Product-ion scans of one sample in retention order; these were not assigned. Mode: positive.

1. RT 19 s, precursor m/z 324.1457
data:
  80.9484: 41
  82.9454: 7
  135.0027: 100
  136.0062: 6
  144.9299: 6
  152.9354: 6
  156.9193: 6
  161.1134: 6
  162.0498: 42
  206.9324: 8
  234.9267: 10
  234.9811: 25
  236.9885: 6
  296.9621: 7

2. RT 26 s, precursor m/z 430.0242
data:
  83.9099: 3
  103.0617: 4
  104.9924: 9
  116.9924: 9
  176.9102: 4
  178.0067: 3
  196.0341: 57
  221.0030: 14
  372.0660: 100
  373.0691: 14

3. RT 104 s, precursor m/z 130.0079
data:
  71.9299: 16
  72.9377: 38
  78.9976: 30
  84.0449: 38
  84.0813: 24
  88.9530: 25
  89.9403: 16
  97.0079: 100
  102.0222: 13
  107.0011: 17
  107.9507: 49
  113.9639: 30
  120.0237: 20
  125.9611: 27

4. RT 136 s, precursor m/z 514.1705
data:
  64.8901: 6
  101.9383: 7
  184.0755: 100
  185.0791: 16
  229.0731: 12
  232.9854: 15
  244.0967: 42
  245.0992: 10
  253.8172: 7
  309.3379: 8
  338.1390: 31
  404.4390: 7
  460.4803: 7
  514.1696: 12

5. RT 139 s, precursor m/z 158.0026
data:
  55.9351: 39
  72.0814: 15
  72.9377: 22
  78.9976: 14
  90.9481: 20
  90.9770: 23
  97.0079: 50
  106.9922: 85
  113.9638: 94
  125.0025: 100
  128.9507: 65
  131.9742: 33
  135.9452: 31
  146.9611: 25

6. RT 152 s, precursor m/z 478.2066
data:
  80.9484: 11
  89.0600: 17
  99.8576: 6
  120.0292: 6
  130.9010: 6
  147.0740: 7
  213.0906: 100
  214.0942: 12
  215.1850: 6
  278.0583: 7
  303.0563: 7
  394.7658: 7
  415.1709: 7
  441.8339: 7

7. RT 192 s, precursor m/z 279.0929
data:
  70.0657: 7
  80.9483: 29
  82.9454: 13
  90.9770: 8
  144.9273: 4
  149.0230: 7
  191.0851: 8
  216.0930: 20
  219.0567: 20
  220.0600: 4
  231.1164: 30
  262.1585: 54
  263.1620: 5
  279.0927: 100

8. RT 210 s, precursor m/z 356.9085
data:
  80.9484: 19
  90.9770: 100
  109.1200: 5
  112.8885: 5
  164.9203: 9
  167.1055: 5
  220.9340: 61
  222.8797: 5
  288.3200: 6
  288.9215: 24
  296.0568: 7

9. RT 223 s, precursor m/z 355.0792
data:
  62.9824: 37
  80.9482: 3
  82.9454: 3
  90.9769: 25
  198.9644: 100
  200.9605: 3
  220.9342: 13
  224.9430: 3
  242.9537: 14
  288.9206: 5
  308.8999: 3
  311.0893: 67
  312.0928: 10
  355.0789: 88

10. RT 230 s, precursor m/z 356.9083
data:
  66.0618: 4
  78.8765: 6
  80.9483: 7
  81.1157: 4
  87.0013: 4
  90.9770: 100
  96.9220: 5
  148.9567: 4
  164.9203: 8
  220.9342: 65
  287.8149: 6
  288.9218: 25
  291.9574: 4
  298.0718: 5

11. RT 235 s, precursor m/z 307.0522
data:
  52.0659: 6
  60.9013: 6
  80.9482: 13
  90.9770: 53
  94.0128: 8
  128.9534: 9
  168.9139: 7
  185.1542: 7
  223.9690: 7
  263.0629: 22
  307.0523: 100

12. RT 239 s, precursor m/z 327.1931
data:
  66.0411: 6
  66.9346: 4
  80.9483: 20
  83.0549: 4
  125.9534: 5
  220.8516: 5
  305.3339: 5
  327.1927: 100

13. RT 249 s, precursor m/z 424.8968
data:
  68.8944: 6
  80.9484: 19
  90.9770: 100
  96.9221: 9
  144.9078: 6
  147.0963: 6
  164.9200: 8
  204.0463: 9
  220.9342: 70
  240.9552: 6
  283.2609: 6
  288.9210: 36
  310.8293: 7
  330.8941: 7

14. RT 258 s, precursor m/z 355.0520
data:
  62.9825: 1
  90.9770: 4
  118.9717: 6
  167.0853: 18
  168.0885: 3
  220.9341: 2
  287.0648: 100
  288.0681: 19
  289.0704: 1
  308.9000: 1

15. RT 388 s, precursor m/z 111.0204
data:
  50.0051: 3
  55.0551: 4
  55.9355: 4
  69.0454: 6
  70.0658: 10
  72.9377: 4
  77.9994: 11
  87.0045: 100
  88.0047: 79
  89.0024: 25
  96.0098: 13
  97.0098: 40
  98.0075: 21

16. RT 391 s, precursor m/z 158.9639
data:
  70.0657: 2
  72.0813: 4
  90.9770: 100
  98.0967: 3
  100.0759: 1
  102.0916: 11
  113.9639: 8
  115.1234: 2
  115.9790: 1
  128.8366: 1
  128.9508: 2
  131.9742: 5
  146.9613: 2
  155.9828: 2

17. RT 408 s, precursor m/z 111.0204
data:
  69.0454: 8
  70.0657: 20
  70.9963: 3
  77.9993: 11
  83.0609: 7
  86.0403: 4
  87.0045: 99
  88.0046: 100
  89.0023: 55
  95.0608: 5
  96.0097: 14
  97.0099: 56
  98.0075: 28
  99.9487: 4

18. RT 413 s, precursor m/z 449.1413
data:
  80.9483: 7
  90.9770: 100
  141.1271: 12
  184.8886: 7
  283.2623: 12
  301.2104: 11
  306.1990: 6

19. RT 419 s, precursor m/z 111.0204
data:
  56.0502: 5
  68.0501: 6
  69.0453: 8
  70.0293: 8
  70.0657: 37
  77.9992: 6
  83.0609: 16
  87.0045: 78
  88.0046: 100
  89.0023: 53
  93.0452: 5
  96.0095: 10
  97.0098: 73
  98.0075: 33

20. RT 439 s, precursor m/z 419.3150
data:
  57.0706: 32
  71.0861: 60
  78.0350: 6
  80.9485: 6
  81.9003: 6
  85.1016: 29
  96.9191: 6
  106.0178: 7
  149.0231: 100
  150.0265: 8
  226.9495: 7
  235.9055: 7
  359.1158: 7
  409.4778: 7

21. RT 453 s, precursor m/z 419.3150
data:
  57.0706: 43
  58.0739: 4
  71.0861: 99
  72.0895: 5
  85.1016: 36
  86.1050: 3
  119.0536: 3
  127.1481: 3
  141.0763: 3
  149.0231: 100
  150.0266: 12
  166.8299: 3
  216.2596: 3
  321.1601: 5

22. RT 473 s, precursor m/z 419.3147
data:
  57.0706: 29
  58.0740: 2
  71.0861: 61
  72.0894: 5
  85.1016: 34
  86.1050: 3
  127.1481: 1
  149.0231: 100
  150.0262: 8
  159.1626: 1
  167.0338: 2
  212.9320: 1
  226.7921: 1
  321.1588: 2

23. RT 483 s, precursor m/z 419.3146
data:
  57.0706: 34
  71.0861: 66
  76.0566: 2
  85.1016: 36
  87.0389: 3
  135.9729: 2
  149.0231: 100
  150.0265: 8
  167.0339: 5
  228.0828: 3
  323.2599: 3

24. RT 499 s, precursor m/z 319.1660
data:
  52.0614: 1
  64.9782: 2
  90.9770: 23
  106.9507: 3
  107.9670: 3
  113.0573: 1
  182.8943: 2
  184.8886: 65
  213.1133: 2
  250.9147: 2
  252.8759: 10
  277.8414: 1
  278.1516: 3
  319.1660: 100

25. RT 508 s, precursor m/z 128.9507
data:
  77.9993: 9
  84.0448: 2
  84.0812: 4
  86.0068: 8
  87.0044: 100
  87.0557: 2
  88.9529: 4
  96.0097: 14
  97.0078: 2
  100.0246: 1
  110.0202: 2
  111.9685: 5
  112.9669: 3
  113.9638: 76

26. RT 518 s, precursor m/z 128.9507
data:
  72.9377: 2
  77.9992: 8
  84.0448: 2
  84.0812: 4
  86.0068: 6
  87.0044: 100
  87.0557: 2
  88.9529: 3
  96.0096: 13
  97.0079: 5
  100.0246: 2
  111.9685: 6
  113.9638: 72
  120.0235: 2

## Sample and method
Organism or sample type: Homo sapiens
Acquired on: Q Exactive
Study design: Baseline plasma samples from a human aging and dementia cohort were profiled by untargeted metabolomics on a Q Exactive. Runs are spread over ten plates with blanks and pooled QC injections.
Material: blood plasma
Dataset: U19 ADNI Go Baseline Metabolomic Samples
